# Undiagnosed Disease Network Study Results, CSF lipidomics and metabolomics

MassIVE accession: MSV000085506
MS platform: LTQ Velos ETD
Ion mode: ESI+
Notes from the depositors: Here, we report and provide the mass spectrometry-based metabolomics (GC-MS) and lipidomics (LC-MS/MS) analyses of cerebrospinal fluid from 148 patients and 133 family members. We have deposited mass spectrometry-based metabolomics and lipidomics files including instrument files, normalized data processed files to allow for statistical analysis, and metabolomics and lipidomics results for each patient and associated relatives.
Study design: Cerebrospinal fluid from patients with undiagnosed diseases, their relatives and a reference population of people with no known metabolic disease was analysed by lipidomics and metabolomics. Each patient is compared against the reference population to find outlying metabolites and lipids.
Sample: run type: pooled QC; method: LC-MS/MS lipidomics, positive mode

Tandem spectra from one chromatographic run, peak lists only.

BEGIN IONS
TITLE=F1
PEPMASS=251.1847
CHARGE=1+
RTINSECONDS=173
91.054 5
109.101 4
117.091 38
122.096 3
123.080 11
128.953 11
130.086 100
133.127 6
135.117 3
148.076 18
149.097 4
163.111 4
164.106 18
175.077 3
175.111 3
175.132 4
187.148 4
190.100 5
191.103 6
193.084 7
193.122 5
205.121 4
205.155 4
215.143 4
223.131 7
233.116 10
233.148 9
233.168 18
END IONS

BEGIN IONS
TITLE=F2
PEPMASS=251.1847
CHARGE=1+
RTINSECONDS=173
59.085 38
86.091 8
99.116 3
101.095 6
115.134 4
117.069 100
130.036 8
135.115 15
175.087 81
191.078 4
193.120 18
205.231 3
209.168 4
215.139 4
223.090 3
233.129 47
END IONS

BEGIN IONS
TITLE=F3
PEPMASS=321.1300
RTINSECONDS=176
127.041 24
159.122 12
165.010 4
187.079 5
195.042 100
196.009 4
257.223 4
261.208 8
289.113 13
302.154 7
303.172 22
END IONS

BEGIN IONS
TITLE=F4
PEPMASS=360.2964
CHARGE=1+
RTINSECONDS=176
135.096 4
157.073 3
192.065 20
192.095 3
193.072 34
193.102 5
210.185 18
215.125 6
216.132 81
217.138 50
227.149 10
227.212 61
228.154 9
248.145 6
270.218 10
272.145 3
275.211 7
289.149 7
290.154 100
300.039 4
END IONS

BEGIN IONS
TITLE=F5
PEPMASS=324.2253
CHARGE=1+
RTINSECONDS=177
249.158 100
289.178 4
292.187 4
306.167 14
307.131 11
END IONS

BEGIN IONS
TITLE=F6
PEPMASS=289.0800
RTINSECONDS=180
107.049 16
113.000 100
131.049 4
131.085 15
133.065 7
147.080 46
159.080 65
165.031 9
176.071 14
177.031 7
177.091 4
219.076 12
246.148 31
289.084 11
END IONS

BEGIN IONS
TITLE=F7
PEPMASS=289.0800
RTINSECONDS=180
112.993 53
147.075 30
159.080 100
177.084 21
219.091 3
246.141 27
271.124 8
END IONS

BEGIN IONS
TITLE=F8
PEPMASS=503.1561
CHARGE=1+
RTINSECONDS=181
207.185 10
270.176 12
281.028 11
297.003 13
357.232 12
369.332 11
383.225 12
389.298 11
413.430 19
416.480 12
417.412 17
418.065 18
419.063 11
427.320 14
429.237 10
443.165 83
445.258 52
446.191 12
447.249 29
459.176 33
467.286 58
468.306 19
470.692 15
471.347 40
484.587 22
485.306 100
486.228 41
494.413 21
END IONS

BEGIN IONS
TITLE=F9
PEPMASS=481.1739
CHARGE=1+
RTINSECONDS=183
151.016 4
181.026 35
189.031 20
245.094 54
369.050 12
425.112 100
481.175 23
END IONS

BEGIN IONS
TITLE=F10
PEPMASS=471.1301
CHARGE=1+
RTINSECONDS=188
227.006 16
251.174 5
283.277 8
295.238 5
296.234 11
314.217 5
323.106 8
336.249 6
339.026 7
340.225 9
343.228 5
345.185 43
351.308 8
381.195 13
394.390 7
410.245 8
411.070 40
412.121 11
413.224 35
427.344 5
428.262 14
433.101 6
435.282 10
438.369 26
439.266 28
453.337 100
454.252 38
462.394 6
END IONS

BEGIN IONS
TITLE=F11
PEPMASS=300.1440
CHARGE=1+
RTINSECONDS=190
121.133 6
128.049 4
142.078 4
143.131 4
151.184 3
153.193 4
168.134 5
170.084 9
210.200 8
214.058 3
215.752 6
223.271 6
229.254 7
236.166 4
240.233 15
241.227 7
242.124 9
244.113 5
256.207 4
257.129 3
265.247 11
267.302 5
268.199 26
272.074 100
282.210 76
283.183 55
285.211 3
END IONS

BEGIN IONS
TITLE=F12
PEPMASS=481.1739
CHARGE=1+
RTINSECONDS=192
181.026 28
189.031 15
195.042 15
245.094 39
313.120 3
369.050 11
369.182 4
425.112 100
481.174 25
END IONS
